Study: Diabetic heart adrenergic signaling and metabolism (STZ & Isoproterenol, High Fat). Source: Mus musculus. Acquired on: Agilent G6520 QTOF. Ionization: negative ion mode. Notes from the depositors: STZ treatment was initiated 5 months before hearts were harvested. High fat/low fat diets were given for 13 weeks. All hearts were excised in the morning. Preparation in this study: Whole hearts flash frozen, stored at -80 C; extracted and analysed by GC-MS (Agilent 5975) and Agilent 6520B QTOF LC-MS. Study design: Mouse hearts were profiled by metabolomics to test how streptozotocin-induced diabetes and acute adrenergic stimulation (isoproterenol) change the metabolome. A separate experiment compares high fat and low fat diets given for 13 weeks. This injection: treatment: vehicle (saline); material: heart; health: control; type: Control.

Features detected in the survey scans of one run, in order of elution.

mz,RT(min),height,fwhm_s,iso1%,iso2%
309.149,3.63,9.8e2,9,-,-
479.164,3.64,1.1e3,36,-,-
986.580,3.64,9.7e2,11,-,-
845.617,3.64,9.0e2,11,-,-
353.117,3.64,8.2e2,7,-,-
604.550,3.64,7.7e2,7,-,-
209.079,3.66,3.4e3,14,17,-
383.289,3.66,2.1e3,9,-,-
794.550,3.66,1.7e3,19,-,-
309.145,3.66,1.3e3,14,-,-
465.114,3.66,1.1e3,12,-,-
407.149,3.66,9.5e2,34,-,-
777.527,3.66,7.9e2,10,-,-
588.453,3.68,3.0e3,23,43,-
360.289,3.68,1.7e3,10,-,-
341.155,3.68,1.6e3,9,-,-
359.106,3.68,1.3e3,8,-,-
924.479,3.69,1.9e3,9,-,-
874.537,3.71,2.5e3,48,59,-
986.573,3.71,1.1e3,22,68,-
311.157,3.73,1.6e3,19,-,-
297.266,3.73,1.2e3,9,-,-
343.254,3.74,2.9e3,15,-,-
828.526,3.74,2.2e3,49,57,29
733.380,3.74,1.6e3,14,-,-
121.099,3.74,1.1e3,15,-,-
959.627,3.76,9.2e2,10,-,-
762.511,3.76,8.4e2,4,-,-
736.507,3.76,7.8e2,34,-,-
193.116,3.78,1.4e3,15,-,-
589.459,3.78,1.2e3,13,-,-
735.397,3.78,1.1e3,6,58,-
149.129,3.78,8.7e2,11,-,-
227.193,3.78,7.7e2,16,-,-
229.189,3.79,2.5e3,15,27,-
349.206,3.79,1.7e3,14,-,-
413.227,3.79,1.0e3,9,-,-
147.112,3.79,8.5e2,10,-,-
191.175,3.81,3.1e3,15,-,-
409.225,3.81,3.0e3,13,31,60
135.113,3.81,2.3e3,13,-,-
511.313,3.81,1.6e3,16,-,-
219.132,3.81,1.5e3,13,-,-
677.440,3.81,1.3e3,10,60,-
361.298,3.81,1.1e3,18,-,-
876.537,3.81,7.7e2,8,-,-
901.559,3.83,1.8e3,32,-,-
923.474,3.83,1.6e3,50,-,-
679.459,3.83,1.1e3,11,-,-
858.512,3.83,9.8e2,25,-,-
401.153,3.83,8.3e2,8,-,-
395.213,3.83,8.0e2,11,-,-
175.144,3.84,1.7e3,19,-,-
177.159,3.84,1.3e3,17,-,-
735.386,3.84,1.0e3,8,64,-
959.614,3.84,9.2e2,18,-,-
368.218,3.84,8.5e2,13,-,-
153.087,3.84,8.5e2,15,-,-
815.520,3.86,4.0e3,55,-,-
892.543,3.86,3.0e3,50,-,-
387.193,3.86,2.3e3,9,-,-
221.147,3.86,9.1e2,14,-,-
161.128,3.86,8.3e2,14,-,-
171.098,3.86,8.2e2,5,-,-
900.553,3.87,2.9e3,46,-,-
776.526,3.87,1.9e3,39,-,-
336.290,3.89,2.9e3,16,-,-
319.255,3.89,2.7e3,14,29,-
310.142,3.89,2.5e3,39,-,-
539.269,3.89,1.6e3,21,42,-
795.534,3.89,1.4e3,6,-,-
397.319,3.89,1.2e3,15,-,-
405.250,3.89,8.6e2,10,-,-
798.498,3.89,8.6e2,12,-,-
182.070,3.89,8.0e2,28,-,-
349.275,3.91,1.4e3,9,-,-
788.514,3.91,8.1e2,7,-,-
259.236,3.92,2.8e3,15,-,-
231.205,3.92,1.3e3,13,-,-
924.472,3.94,2.4e3,45,-,-
1138.815,3.94,1.8e3,15,76,-
632.477,3.94,1.7e3,21,58,-
95.011,3.94,1.4e3,65,-,-
1136.793,3.94,9.5e2,16,71,-
363.315,3.96,2.6e3,13,-,-
341.208,3.96,2.2e3,13,-,-
485.300,3.96,1.9e3,14,-,-
463.310,3.96,1.1e3,7,-,-
607.455,3.96,1.0e3,8,-,-
1132.768,3.97,3.5e3,16,77,65
868.519,3.97,2.9e3,52,-,-
1131.757,3.97,9.9e2,13,-,-
131.031,3.97,9.1e2,8,-,-
1135.785,3.99,1.4e3,14,-,-
465.118,3.99,9.4e2,7,-,-
260.239,3.99,8.0e2,11,-,-
481.272,4.01,2.2e3,14,-,-
291.228,4.01,2.0e3,8,-,-
489.329,4.01,1.1e3,14,-,-
219.037,4.01,1.1e3,30,-,-
1140.823,4.01,8.7e2,10,-,-
926.470,4.01,8.3e2,21,-,-
1130.752,4.02,1.4e3,13,-,-
829.525,4.02,1.2e3,27,-,-
605.441,4.02,1.1e3,12,-,-
922.469,4.04,2.8e3,48,-,-
291.224,4.04,2.2e3,17,-,-
143.031,4.04,2.2e3,60,-,-
420.300,4.04,1.4e3,18,-,-
687.392,4.04,1.3e3,20,-,-
463.315,4.06,2.0e3,13,-,-
592.351,4.06,1.4e3,26,75,-
587.487,4.06,8.0e2,8,-,-
585.471,4.07,2.2e3,13,-,-
180.054,4.07,1.7e3,30,-,-
822.535,4.07,1.5e3,40,-,-
367.226,4.07,1.5e3,5,-,-
925.474,4.07,1.2e3,51,-,-
804.511,4.09,2.3e3,25,-,-
161.041,4.09,2.0e3,30,-,-
1112.947,4.09,1.6e3,19,-,-
420.295,4.09,1.4e3,8,-,-
337.189,4.11,3.4e3,12,-,-
289.210,4.11,2.2e3,17,-,-
797.516,4.11,1.7e3,20,64,-
717.458,4.11,1.5e3,19,-,-
243.055,4.11,1.2e3,16,-,-
597.417,4.11,9.8e2,10,-,-
369.109,4.12,2.0e3,59,-,-
685.380,4.12,1.8e3,22,63,-
803.504,4.12,1.4e3,20,-,-
373.228,4.12,1.1e3,6,-,-
762.512,4.12,1.0e3,30,-,-
800.515,4.12,9.9e2,16,-,-
819.590,4.12,9.1e2,20,-,-
418.283,4.14,3.6e3,15,29,-
369.112,4.14,1.9e3,18,-,-
819.513,4.14,1.7e3,13,-,-
1034.754,4.14,1.1e3,12,79,-
788.515,4.14,1.1e3,22,-,-
505.308,4.14,1.0e3,16,-,-
823.542,4.14,9.1e2,15,-,-
839.520,4.14,9.0e2,17,-,-
261.215,4.16,1.8e3,17,-,-
602.467,4.16,1.7e3,25,-,-
830.518,4.16,1.3e3,20,-,-
491.296,4.16,1.3e3,20,-,-
827.495,4.16,1.2e3,15,-,-
1070.761,4.16,1.2e3,11,-,-
658.559,4.16,1.0e3,99,-,-
248.967,4.16,9.0e2,8,-,-
457.272,4.17,2.0e3,13,-,-
850.529,4.17,1.8e3,32,-,-
1082.755,4.17,1.7e3,15,90,-
71.012,4.17,1.4e3,45,-,-
344.146,4.17,1.2e3,5,-,-
824.514,4.17,1.1e3,41,-,-
325.191,4.17,1.0e3,11,-,-
557.442,4.19,2.3e3,10,42,-
1198.194,4.19,1.9e3,15,46,-
1060.770,4.19,1.8e3,12,68,-
237.215,4.19,1.6e3,6,-,-
901.553,4.19,1.3e3,14,-,-
1058.755,4.19,1.2e3,18,-,-
820.521,4.19,1.1e3,9,-,-
764.498,4.19,9.6e2,41,-,-
784.474,4.21,3.8e3,49,60,-
1106.755,4.21,1.9e3,13,86,-
826.502,4.21,1.8e3,30,59,-
805.518,4.21,1.2e3,16,-,-
796.518,4.21,1.1e3,14,-,-
573.391,4.21,1.1e3,7,-,-
869.526,4.21,1.0e3,25,-,-
800.529,4.21,9.6e2,13,-,-
435.286,4.22,2.7e3,12,-,-
273.180,4.22,1.7e3,12,-,-
947.613,4.22,1.3e3,35,-,-
101.021,4.22,1.3e3,34,-,-
524.266,4.22,1.1e3,34,-,-
394.285,4.22,1.1e3,9,-,-
733.468,4.22,9.7e2,17,-,-
85.027,4.24,1.9e3,70,-,-
174.026,4.24,1.7e3,27,-,-
893.550,4.24,1.1e3,13,-,-
661.380,4.26,1.8e3,9,43,-
852.519,4.26,1.3e3,48,-,-
349.201,4.26,1.3e3,9,-,-
876.550,4.26,1.2e3,22,61,-
359.107,4.26,1.1e3,29,-,-
128.064,4.26,1.0e3,22,-,-
851.532,4.26,9.5e2,21,-,-
786.492,4.26,8.9e2,30,-,-
205.189,4.26,8.1e2,9,-,-
806.503,4.26,7.7e2,8,-,-
467.308,4.27,2.4e3,11,38,-
239.123,4.27,2.3e3,14,-,-
297.132,4.27,1.9e3,33,-,-
318.999,4.27,1.3e3,52,-,-
1174.193,4.29,2.8e3,11,37,-
283.023,4.29,1.6e3,28,-,-
609.361,4.29,1.6e3,22,-,-
294.208,4.29,1.5e3,26,-,-
921.607,4.29,1.4e3,41,67,-
433.272,4.29,1.1e3,9,-,-
195.133,4.29,1.1e3,14,-,-
335.211,4.29,8.0e2,10,-,-
757.485,4.29,8.0e2,19,68,-
177.038,4.29,7.8e2,13,-,-
263.194,4.31,1.7e3,11,-,-
573.383,4.31,1.2e3,15,-,-
146.022,4.32,1.0e3,6,-,-
659.366,4.32,9.1e2,8,-,-
156.059,4.34,2.5e3,29,-,-
556.263,4.34,1.9e3,20,-,-
298.238,4.34,1.9e3,10,-,-
479.164,4.34,1.2e3,35,-,-
124.004,4.34,9.6e2,37,-,-
601.222,4.34,9.2e2,13,-,-
146.077,4.34,8.8e2,24,-,-
211.074,4.36,2.3e3,56,-,-
731.471,4.36,1.2e3,16,-,-
422.221,4.36,1.0e3,25,-,-
346.236,4.36,8.8e2,18,-,-
600.220,4.37,1.4e3,56,-,-
248.968,4.37,9.4e2,18,-,-
166.025,4.39,3.3e3,39,-,-
198.069,4.39,2.9e3,25,-,-
240.198,4.39,2.0e3,12,-,-
313.213,4.39,1.2e3,8,-,-
248.168,4.39,1.0e3,9,-,-
641.543,4.39,9.1e2,29,-,-
991.929,4.39,8.3e2,65,-,-
247.041,4.39,8.1e2,26,-,-
406.148,4.41,3.9e3,41,-,-
345.234,4.41,3.2e3,20,-,-
285.095,4.41,3.0e3,70,-,-
719.463,4.41,9.9e2,13,-,-
555.151,4.41,7.8e2,17,-,-
271.219,4.42,2.3e3,12,-,-
235.163,4.42,1.7e3,14,-,-
557.274,4.42,1.5e3,17,40,-
224.058,4.42,9.6e2,12,-,-
1037.050,4.44,2.1e3,47,-,-
838.520,4.44,9.0e2,9,-,-
844.524,4.44,8.0e2,11,-,-
535.289,4.44,7.9e2,12,-,-
311.125,4.46,1.9e3,7,-,-
465.137,4.46,1.8e3,16,-,-
367.340,4.46,1.4e3,24,-,-
154.943,4.46,1.1e3,29,-,-
321.232,4.46,1.1e3,16,-,-
157.117,4.46,9.6e2,30,-,-
959.602,4.47,3.8e3,20,59,-
407.147,4.47,1.8e3,34,42,-
531.259,4.47,9.6e2,22,-,-
643.544,4.47,8.7e2,85,-,-
342.129,4.47,8.3e2,18,-,-
511.289,4.49,2.2e3,22,30,-
93.032,4.49,2.0e3,41,-,-
753.490,4.49,8.8e2,18,-,-
849.507,4.49,8.5e2,7,-,-
309.207,4.50,2.0e3,7,-,-
361.000,4.50,8.7e2,33,-,-
286.093,4.50,7.9e2,35,-,-
510.280,4.52,2.5e3,19,-,-
109.026,4.52,2.2e3,9,-,-
271.101,4.52,1.7e3,13,-,-
719.468,4.52,1.4e3,22,-,-
311.211,4.52,1.3e3,16,-,-
130.160,4.52,1.1e3,13,-,-
834.493,4.52,9.1e2,27,-,-
898.479,4.52,8.2e2,25,-,-
245.973,4.54,7.8e2,25,-,-
343.111,4.55,1.6e3,12,-,-
233.148,4.55,1.5e3,11,-,-
897.611,4.55,9.0e2,26,73,-
793.289,4.55,8.6e2,21,-,-
357.037,4.57,8.8e2,29,-,-
317.205,4.59,3.1e3,21,25,-
793.527,4.59,1.2e3,15,-,-
190.012,4.60,3.7e3,88,-,-
599.219,4.60,3.0e3,197,-,-
409.297,4.60,1.7e3,19,-,-
265.172,4.60,1.7e3,14,-,-
359.213,4.60,1.5e3,24,-,-
88.122,4.60,1.1e3,12,-,-
147.991,4.60,1.1e3,60,-,-
777.528,4.60,8.7e2,8,-,-
269.119,4.62,3.9e3,21,-,-
89.038,4.62,2.4e3,9,-,-
211.164,4.62,8.4e2,14,-,-
442.125,4.64,1.4e3,90,-,-
892.552,4.64,8.2e2,34,-,-
299.193,4.65,2.5e3,13,27,-
309.202,4.65,2.5e3,23,-,-
819.517,4.65,2.0e3,51,-,-
620.585,4.65,9.8e2,23,-,-
803.449,4.65,9.6e2,15,-,-
711.924,4.65,9.3e2,67,-,-
361.228,4.65,8.8e2,20,-,-
850.509,4.65,8.2e2,7,-,-
479.163,4.67,1.1e3,75,-,-
874.472,4.67,9.7e2,17,-,-
886.586,4.67,8.4e2,38,-,-
253.048,4.67,7.8e2,13,-,-
113.050,4.69,1.0e3,58,-,-
379.350,4.69,9.5e2,19,30,-
253.044,4.69,8.8e2,8,-,-
141.011,4.69,8.0e2,36,-,-
203.989,4.70,1.2e3,21,-,-
365.224,4.70,1.0e3,18,-,-
379.345,4.70,8.9e2,7,-,-
680.604,4.70,8.5e2,31,-,-
299.250,4.72,2.6e3,9,-,-
921.609,4.72,1.1e3,28,74,-
410.301,4.72,9.4e2,17,-,-
341.068,4.74,3.1e3,71,-,-
136.029,4.74,2.1e3,24,-,-
92.925,4.74,1.1e3,5,-,-
221.148,4.75,2.8e3,17,-,-
257.231,4.77,8.4e2,17,-,-
145.997,4.79,2.6e3,73,-,-
834.496,4.79,9.6e2,9,-,-
436.154,4.80,2.4e3,71,26,-
824.504,4.80,8.0e2,24,-,-
407.281,4.82,1.5e3,22,-,-
242.178,4.82,1.5e3,8,-,-
383.282,4.82,9.7e2,16,-,-
909.586,4.82,9.0e2,40,-,-
269.123,4.84,1.9e3,17,-,-
264.050,4.85,1.2e3,14,-,-
271.100,4.85,1.0e3,7,-,-
310.272,4.85,8.6e2,13,-,-
719.459,4.85,8.6e2,12,-,-
958.207,4.85,8.1e2,4,-,-
885.587,4.87,1.2e3,41,-,-
1033.963,4.87,1.2e3,14,-,-
257.228,4.87,1.0e3,9,-,-
921.594,4.89,8.0e2,7,-,-
153.015,4.90,3.5e3,6,-,-
353.333,4.90,2.8e3,34,31,-
147.040,4.90,2.0e3,30,-,-
217.024,4.90,1.6e3,15,-,-
452.129,4.90,1.0e3,67,-,-
189.020,4.90,8.5e2,16,-,-
112.982,4.92,1.4e3,12,-,-
994.559,4.92,7.7e2,9,-,-
195.133,4.94,1.2e3,20,-,-
215.154,4.94,9.0e2,9,-,-
131.061,4.95,3.2e3,74,-,-
204.079,4.95,1.5e3,22,-,-
282.075,4.95,1.4e3,40,-,-
381.117,4.95,1.1e3,20,-,-
837.535,4.95,9.9e2,10,-,-
683.577,4.95,9.4e2,67,-,-
310.275,4.95,8.8e2,41,-,-
793.535,4.97,1.2e3,32,-,-
570.451,4.97,9.1e2,51,-,-
668.555,4.97,8.8e2,41,-,-
248.965,4.99,9.2e2,52,-,-
98.004,5.00,1.7e3,37,-,-
485.315,5.00,9.1e2,10,-,-
169.002,5.02,2.7e3,41,-,-
264.051,5.02,1.4e3,29,-,-
223.164,5.02,1.0e3,19,-,-
848.534,5.04,1.2e3,17,-,-
267.156,5.04,1.1e3,6,-,-
294.173,5.05,3.0e3,18,-,-
283.023,5.05,1.1e3,47,-,-
365.223,5.05,1.1e3,33,-,-
267.223,5.05,8.4e2,9,-,-
185.149,5.07,2.3e3,18,-,-
995.558,5.07,1.1e3,10,-,-
296.222,5.07,1.1e3,7,-,-
203.989,5.07,9.8e2,61,-,-
301.085,5.07,9.0e2,12,-,-
814.522,5.09,8.7e2,7,-,-
127.010,5.09,8.2e2,36,-,-
89.041,5.10,2.9e3,59,-,-
236.099,5.10,2.0e3,16,-,-
937.982,5.10,1.1e3,84,-,-
938.973,5.10,8.7e2,59,-,-
241.086,5.12,1.6e3,64,-,-
97.025,5.12,1.4e3,69,-,-
170.006,5.12,1.3e3,70,-,-
126.017,5.12,1.1e3,23,-,-
257.231,5.12,9.1e2,5,-,-
271.221,5.14,2.2e3,24,-,-
220.140,5.14,1.5e3,16,-,-
474.180,5.14,1.3e3,61,-,-
237.145,5.14,1.2e3,22,-,-
995.565,5.17,1.2e3,55,-,-
733.480,5.17,9.7e2,31,-,-
271.099,5.17,8.9e2,9,-,-
193.117,5.17,8.4e2,15,-,-
806.536,5.17,7.8e2,15,-,-
381.109,5.18,1.2e3,19,-,-
150.039,5.18,8.3e2,5,-,-
212.062,5.20,2.1e3,59,-,-
901.471,5.20,8.9e2,22,-,-
